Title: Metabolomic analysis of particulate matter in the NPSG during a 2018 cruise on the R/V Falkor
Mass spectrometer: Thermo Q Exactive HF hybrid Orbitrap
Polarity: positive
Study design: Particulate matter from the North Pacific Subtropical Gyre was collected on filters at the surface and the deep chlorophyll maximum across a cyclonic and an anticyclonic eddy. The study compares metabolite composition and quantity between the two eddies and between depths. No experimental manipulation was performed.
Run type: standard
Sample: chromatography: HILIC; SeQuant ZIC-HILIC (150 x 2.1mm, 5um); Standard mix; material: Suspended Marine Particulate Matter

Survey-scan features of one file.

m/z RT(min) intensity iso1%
112.051 6.16 2.4e6 5
162.112 6.21 6.2e5 8
182.067 6.39 6.1e5 -
179.005 6.42 5.0e5 -
204.123 6.54 3.3e5 -
209.084 6.55 4.7e5 -
119.084 6.57 5.7e5 -
118.086 6.61 1.6e8 6
124.100 6.61 1.6e7 -
141.066 6.61 1.0e6 6
123.097 6.61 4.4e5 -
152.057 6.67 5.2e5 -
92.037 6.70 9.3e5 -
97.065 6.76 6.3e5 -
137.046 6.89 1.1e6 6
160.097 7.04 7.2e5 10
150.058 7.13 4.9e5 -
138.055 7.15 8.9e6 7
153.077 7.15 7.0e5 -
201.025 7.15 4.2e5 -
176.128 7.22 6.8e5 -
112.051 7.33 1.0e6 5
244.093 7.33 4.1e5 -
143.082 7.42 5.0e5 -
185.092 7.45 3.5e5 -
152.057 7.49 5.1e6 6
155.054 7.49 1.9e6 5
166.064 7.51 2.6e6 -
209.084 7.51 5.2e5 11
170.118 7.51 4.8e5 -
162.112 7.57 1.5e7 8
285.144 7.61 2.0e6 15
104.071 7.61 1.1e6 6
158.081 7.66 9.2e5 10
148.097 7.67 3.3e6 7
175.108 7.67 2.1e6 -
122.081 7.67 1.2e6 5
146.118 7.67 4.6e5 -
168.069 7.67 4.6e5 -
236.149 7.70 4.4e6 11
121.032 7.72 2.5e7 4
62.061 7.75 5.6e6 -
173.092 7.75 6.9e5 -
165.058 7.78 4.3e6 -
147.047 7.78 3.0e6 6
180.102 7.79 1.4e6 11
160.097 7.82 5.3e6 7
189.123 7.82 3.3e5 -
166.086 7.84 5.8e5 9
139.050 7.84 5.2e5 -
228.134 7.96 5.4e5 -
72.081 7.97 3.2e5 -
118.087 7.99 7.0e6 5
122.007 7.99 2.8e6 11
62.982 7.99 1.5e6 -
120.973 7.99 1.3e6 -
87.092 7.99 9.7e5 -
138.055 7.99 4.9e5 -
163.033 7.99 4.0e5 -
64.016 7.99 3.6e5 -
101.071 7.99 3.5e5 -
126.137 8.03 4.5e5 -
106.087 8.08 6.5e5 -
155.081 8.15 1.5e7 7
178.107 8.15 4.9e5 -
61.040 8.19 7.3e5 -
227.980 8.29 1.4e6 12
225.982 8.29 1.2e6 -
184.956 8.29 5.0e5 15
118.086 8.32 1.7e7 6
121.032 8.32 3.2e6 -
212.095 8.32 2.9e6 8
162.113 8.32 2.3e6 -
234.918 8.32 1.7e6 -
171.113 8.32 1.7e6 10
138.055 8.32 1.5e6 -
367.094 8.32 1.2e6 -
87.092 8.32 1.2e6 -
120.973 8.32 1.1e6 -
111.092 8.32 8.1e5 -
148.097 8.32 6.9e5 -
113.108 8.32 6.6e5 -
236.149 8.32 6.5e5 -
129.102 8.32 5.4e5 -
97.076 8.32 5.3e5 -
272.970 8.32 4.7e5 -
411.989 8.32 4.3e5 -
168.066 8.32 4.3e5 -
158.118 8.32 4.2e5 -
180.102 8.32 4.1e5 -
101.071 8.32 3.7e5 -
109.076 8.32 3.4e5 -
131.118 8.32 3.3e5 -
309.041 8.32 3.2e5 -
112.087 8.32 3.1e5 -
116.071 8.35 3.6e6 6
123.115 8.35 2.6e6 6
131.070 8.35 7.1e5 7
122.108 8.35 6.4e5 -
186.954 8.35 5.9e5 -
70.066 8.37 4.3e5 -
193.089 8.38 2.6e6 10
125.045 8.47 3.5e5 -
152.071 8.53 1.5e6 10
144.102 8.55 6.5e5 10
303.155 8.62 3.9e5 15
227.018 8.64 3.2e5 -
146.081 8.67 3.5e5 -
125.038 8.68 6.7e6 -
166.064 8.68 2.9e6 -
139.018 8.68 1.6e6 -
313.000 8.68 8.8e5 29
199.041 8.68 7.7e5 -
161.063 8.68 3.4e5 -
239.021 8.70 9.1e5 -
143.082 8.71 2.7e6 7
183.028 8.71 1.6e6 -
140.004 8.71 7.8e5 -
158.015 8.71 5.3e5 -
269.011 8.74 5.4e5 30
123.040 8.76 4.5e7 4
132.102 8.76 3.9e7 -
164.067 8.76 2.1e7 -
181.031 8.76 5.7e6 -
124.041 8.76 5.6e6 -
165.067 8.76 2.2e6 -
225.021 8.76 1.0e6 27
166.086 8.76 1.0e6 8
133.105 8.80 2.6e6 3
151.042 8.82 7.3e5 -
160.097 8.82 5.7e5 11
126.041 8.82 3.1e5 -
148.106 8.83 3.5e6 11
82.014 8.83 2.9e6 -
84.012 8.83 5.3e5 -
83.015 8.83 4.1e5 -
241.019 8.83 3.9e5 -
97.992 8.85 1.3e6 -
165.132 8.86 7.7e5 -
246.097 9.01 3.6e6 -
268.014 9.01 8.0e5 -
135.047 9.06 8.4e6 6
162.112 9.06 6.7e6 -
179.074 9.06 2.8e6 -
247.101 9.06 4.1e5 13
271.129 9.09 3.6e5 -
163.116 9.10 4.7e5 -
146.118 9.15 4.2e6 7
160.133 9.15 5.7e5 -
129.066 9.16 1.9e6 6
357.166 9.16 3.3e5 -
236.149 9.28 9.9e6 10
114.559 9.34 4.6e5 -
74.097 9.44 8.6e5 5
82.538 9.51 5.4e5 -
156.978 9.51 5.2e5 8
153.984 9.51 3.2e5 -
159.076 9.51 3.2e5 -
170.994 9.53 1.0e6 -
149.063 9.53 6.7e5 8
166.957 9.53 4.6e5 -
164.960 9.53 4.2e5 -
195.010 9.54 4.4e5 -
289.929 9.56 1.3e6 -
446.054 9.56 5.0e5 -
177.044 9.56 4.1e5 -
707.076 9.56 3.5e5 -
207.984 9.56 3.4e5 -
713.067 9.57 3.6e6 9
196.007 9.57 3.5e6 -
711.070 9.57 3.1e6 9
717.061 9.57 1.7e6 7
709.073 9.57 1.5e6 8
338.050 9.57 1.1e6 -
340.047 9.57 8.6e5 -
291.926 9.57 8.2e5 23
287.932 9.57 8.0e5 -
172.991 9.57 7.9e5 -
198.011 9.57 6.6e5 -
223.063 9.57 4.5e5 10
194.010 9.59 4.3e6 -
198.004 9.59 8.2e5 -
336.053 9.59 5.7e5 -
179.041 9.59 4.4e5 -
444.057 9.59 3.6e5 -
342.044 9.60 3.9e5 -
115.958 9.60 3.6e5 -
152.983 9.62 2.8e6 -
154.980 9.62 2.3e6 -
290.930 9.62 3.1e5 -
156.984 9.63 8.7e5 -
289.139 9.76 1.1e6 -
176.128 9.77 3.3e6 10
329.134 9.79 4.6e6 15
161.014 9.80 5.2e5 -
141.006 9.82 4.2e6 4
159.017 9.82 1.1e6 -
174.087 9.82 1.0e6 7
99.980 9.82 3.9e5 14
216.963 9.85 3.2e5 -
